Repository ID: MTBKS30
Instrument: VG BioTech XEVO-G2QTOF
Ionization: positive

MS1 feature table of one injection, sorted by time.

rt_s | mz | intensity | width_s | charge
45 | 240.954 | 6.8e2 | 3 | -
45 | 585.899 | 6.3e2 | 3 | -
45 | 73.532 | 1.6e3 | 3 | -
45 | 525.908 | 1.4e3 | 2 | -
45 | 612.881 | 1.3e3 | 1 | -
45 | 497.916 | 8.4e2 | 2 | -
45 | 356.933 | 8.0e2 | 2 | -
45 | 526.892 | 7.8e2 | 1 | -
45 | 355.935 | 7.6e2 | 4 | -
45 | 116.986 | 1.5e3 | 3 | -
45 | 526.911 | 1.2e3 | 1 | 1
45 | 66.019 | 9.0e2 | 3 | -
45 | 298.943 | 7.3e2 | 3 | 1
45 | 316.957 | 5.3e2 | 1 | -
46 | 88.991 | 1.4e3 | 3 | -
46 | 134.000 | 1.2e3 | 3 | -
46 | 125.987 | 1.1e3 | 3 | -
46 | 87.994 | 1.1e3 | 4 | -
46 | 413.922 | 8.9e2 | 2 | -
46 | 288.959 | 8.7e2 | 2 | 1
46 | 644.893 | 5.8e2 | 1 | -
46 | 94.045 | 1.3e3 | 4 | -
46 | 227.988 | 9.8e2 | 2 | -
46 | 297.943 | 7.0e2 | 3 | -
46 | 498.896 | 5.9e2 | 1 | -
46 | 398.906 | 5.5e2 | 3 | -
46 | 524.907 | 1.8e3 | 2 | -
46 | 286.960 | 1.4e3 | 2 | -
46 | 82.014 | 1.2e3 | 3 | -
46 | 354.933 | 1.1e3 | 4 | -
46 | 158.013 | 7.2e2 | 4 | -
46 | 499.910 | 6.5e2 | 2 | -
46 | 468.920 | 6.3e2 | 1 | 1
46 | 272.946 | 5.8e2 | 1 | -
46 | 584.889 | 9.5e2 | 1 | -
46 | 644.884 | 6.3e2 | 4 | -
46 | 496.915 | 1.0e3 | 1 | -
46 | 271.950 | 6.2e2 | 1 | -
46 | 614.894 | 6.1e2 | 2 | -
46 | 243.007 | 5.5e2 | 1 | -
46 | 82.538 | 1.2e3 | 2 | -
46 | 497.908 | 7.3e2 | 2 | -
46 | 216.952 | 7.9e2 | 3 | -
46 | 452.903 | 1.2e3 | 4 | -
46 | 287.961 | 6.2e2 | 1 | -
46 | 239.968 | 5.3e2 | 3 | -
47 | 115.991 | 6.9e2 | 1 | -
47 | 584.899 | 7.4e2 | 1 | 1
47 | 234.182 | 1.2e3 | 2 | -
47 | 331.069 | 5.1e2 | 1 | -
47 | 434.849 | 8.1e2 | 1 | -
47 | 329.064 | 6.2e2 | 1 | -
47 | 502.840 | 7.3e2 | 1 | -
47 | 217.986 | 5.5e2 | 1 | -
48 | 520.810 | 9.7e2 | 1 | 1
48 | 474.816 | 9.3e2 | 1 | -
48 | 640.743 | 8.1e2 | 0 | -
48 | 336.846 | 5.5e2 | 1 | -
48 | 572.754 | 7.4e2 | 1 | -
48 | 574.754 | 5.8e2 | 1 | -
48 | 472.817 | 1.7e3 | 1 | 1
48 | 658.708 | 6.1e2 | 1 | -
48 | 238.899 | 5.7e2 | 1 | -
48 | 612.727 | 5.9e2 | 1 | -
49 | 426.822 | 1.3e3 | 2 | -
49 | 610.716 | 8.5e2 | 1 | -
49 | 656.702 | 5.5e2 | 1 | -
49 | 512.785 | 6.1e2 | 1 | -
49 | 762.668 | 6.6e2 | 2 | -
49 | 846.627 | 5.4e2 | 1 | -
49 | 510.783 | 1.7e3 | 1 | -
49 | 360.832 | 7.4e2 | 2 | -
49 | 1032.521 | 7.3e2 | 1 | 1
49 | 594.747 | 7.1e2 | 2 | -
49 | 207.890 | 7.9e2 | 2 | -
49 | 610.722 | 1.6e3 | 2 | -
49 | 696.683 | 8.1e2 | 1 | -
49 | 930.593 | 5.8e2 | 2 | -
49 | 546.740 | 9.2e2 | 1 | -
49 | 946.565 | 9.0e2 | 2 | -
49 | 628.691 | 7.6e2 | 2 | -
49 | 794.618 | 7.6e2 | 2 | -
49 | 678.714 | 6.7e2 | 1 | -
49 | 444.796 | 1.8e3 | 2 | -
49 | 374.809 | 1.7e3 | 2 | -
49 | 294.845 | 1.6e3 | 2 | -
49 | 626.694 | 1.5e3 | 2 | -
49 | 694.682 | 1.1e3 | 2 | -
49 | 710.662 | 7.9e2 | 1 | -
49 | 778.642 | 1.0e3 | 2 | -
49 | 948.561 | 9.1e2 | 0 | -
49 | 512.787 | 5.9e2 | 1 | -
50 | 546.728 | 1.4e3 | 1 | -
50 | 376.806 | 6.9e2 | 1 | -
50 | 210.884 | 6.6e2 | 2 | -
50 | 878.573 | 5.4e2 | 2 | -
50 | 780.641 | 7.5e2 | 1 | -
50 | 1030.517 | 7.3e2 | 0 | -
50 | 628.702 | 6.5e2 | 1 | -
50 | 794.603 | 6.3e2 | 1 | -
50 | 862.608 | 6.2e2 | 1 | -
50 | 962.522 | 5.9e2 | 1 | -
50 | 510.781 | 7.8e2 | 1 | -
50 | 716.615 | 6.8e2 | 1 | -
50 | 532.714 | 6.7e2 | 1 | -
50 | 616.689 | 6.1e2 | 1 | -
50 | 548.696 | 6.0e2 | 1 | -
50 | 464.731 | 9.6e2 | 1 | -
50 | 296.807 | 8.7e2 | 1 | -
50 | 632.655 | 8.5e2 | 1 | -
50 | 364.797 | 7.1e2 | 1 | -
50 | 296.811 | 1.1e3 | 1 | -
50 | 390.910 | 9.7e2 | 1 | -
50 | 380.772 | 1.7e3 | 1 | -
50 | 208.973 | 1.5e3 | 1 | -
50 | 465.041 | 1.4e3 | 1 | 1
50 | 282.814 | 5.2e2 | 1 | -
51 | 306.948 | 8.2e2 | 1 | -
51 | 214.048 | 1.6e3 | 2 | -
51 | 211.085 | 1.4e3 | 1 | -
51 | 224.987 | 1.3e3 | 1 | -
51 | 112.896 | 9.2e2 | 1 | -
51 | 198.054 | 6.6e2 | 1 | -
51 | 386.733 | 5.9e2 | 1 | -
51 | 348.775 | 8.7e2 | 1 | -
51 | 196.877 | 1.4e3 | 0 | -
51 | 167.022 | 1.3e3 | 1 | -
51 | 175.119 | 8.6e2 | 1 | -
51 | 222.030 | 8.4e2 | 1 | -
51 | 410.987 | 7.9e2 | 1 | -
51 | 484.706 | 6.6e2 | 1 | -
51 | 176.895 | 7.1e2 | 2 | -
51 | 501.037 | 5.7e2 | 1 | -
51 | 373.030 | 1.5e3 | 1 | -
51 | 446.759 | 1.2e3 | 1 | -
51 | 286.140 | 8.5e2 | 1 | -
51 | 133.062 | 6.3e2 | 1 | -
51 | 430.788 | 5.3e2 | 1 | -
51 | 158.081 | 5.2e2 | 1 | -
52 | 161.100 | 7.1e2 | 2 | -
52 | 116.035 | 5.7e2 | 1 | -
52 | 106.050 | 5.7e2 | 1 | -
52 | 501.030 | 5.6e2 | 1 | -
52 | 149.065 | 8.8e2 | 1 | -
52 | 186.016 | 5.2e2 | 1 | -
52 | 81.034 | 1.8e3 | 1 | -
52 | 517.005 | 9.3e2 | 1 | -
52 | 162.113 | 7.7e2 | 2 | -
52 | 394.987 | 7.6e2 | 2 | -
53 | 120.065 | 9.1e2 | 2 | -
53 | 190.107 | 5.9e2 | 2 | -
53 | 102.055 | 1.8e3 | 2 | -
53 | 394.980 | 7.5e2 | 3 | -
53 | 235.023 | 6.7e2 | 2 | -
53 | 343.125 | 6.3e2 | 3 | -
53 | 162.116 | 7.3e2 | 1 | -
53 | 490.172 | 6.9e2 | 2 | -
53 | 186.017 | 5.6e2 | 1 | -
53 | 149.063 | 1.1e3 | 2 | -
53 | 225.014 | 1.1e3 | 1 | -
53 | 69.036 | 6.9e2 | 1 | -
53 | 319.071 | 6.6e2 | 2 | -
53 | 149.045 | 6.1e2 | 2 | -
53 | 204.084 | 5.8e2 | 1 | -
53 | 133.050 | 8.4e2 | 3 | -
54 | 285.012 | 9.6e2 | 1 | -
54 | 490.183 | 7.2e2 | 2 | 1
54 | 134.081 | 7.4e2 | 2 | -
54 | 175.060 | 1.2e3 | 4 | -
54 | 184.067 | 8.4e2 | 1 | -
54 | 174.899 | 7.8e2 | 1 | -
54 | 233.064 | 1.0e3 | 4 | -
54 | 285.014 | 1.2e3 | 2 | -
54 | 373.034 | 7.5e2 | 1 | -
55 | 543.135 | 6.8e2 | 2 | 1
55 | 455.118 | 1.5e3 | 2 | -
55 | 173.021 | 1.5e3 | 3 | -
55 | 174.075 | 7.0e2 | 1 | -
55 | 513.120 | 5.6e2 | 2 | -
55 | 291.049 | 1.7e3 | 3 | -
55 | 161.094 | 7.2e2 | 2 | -
55 | 251.080 | 5.1e2 | 1 | -
55 | 302.029 | 1.8e3 | 1 | -
55 | 183.088 | 5.4e2 | 2 | -
55 | 135.066 | 5.4e2 | 1 | -
55 | 307.043 | 1.5e3 | 1 | -
55 | 117.055 | 6.3e2 | 5 | -
55 | 166.086 | 6.7e2 | 4 | -
55 | 266.127 | 5.8e2 | 1 | -
55 | 251.076 | 1.1e3 | 3 | -
55 | 105.055 | 5.8e2 | 3 | -
56 | 194.074 | 1.0e3 | 3 | -
56 | 123.066 | 9.7e2 | 2 | -
56 | 351.069 | 1.0e3 | 1 | -
56 | 231.028 | 7.6e2 | 2 | -
56 | 215.053 | 5.8e2 | 1 | -
56 | 139.061 | 5.5e2 | 1 | -
56 | 490.177 | 8.6e2 | 1 | -
56 | 158.055 | 5.1e2 | 1 | -
56 | 83.049 | 6.6e2 | 1 | -
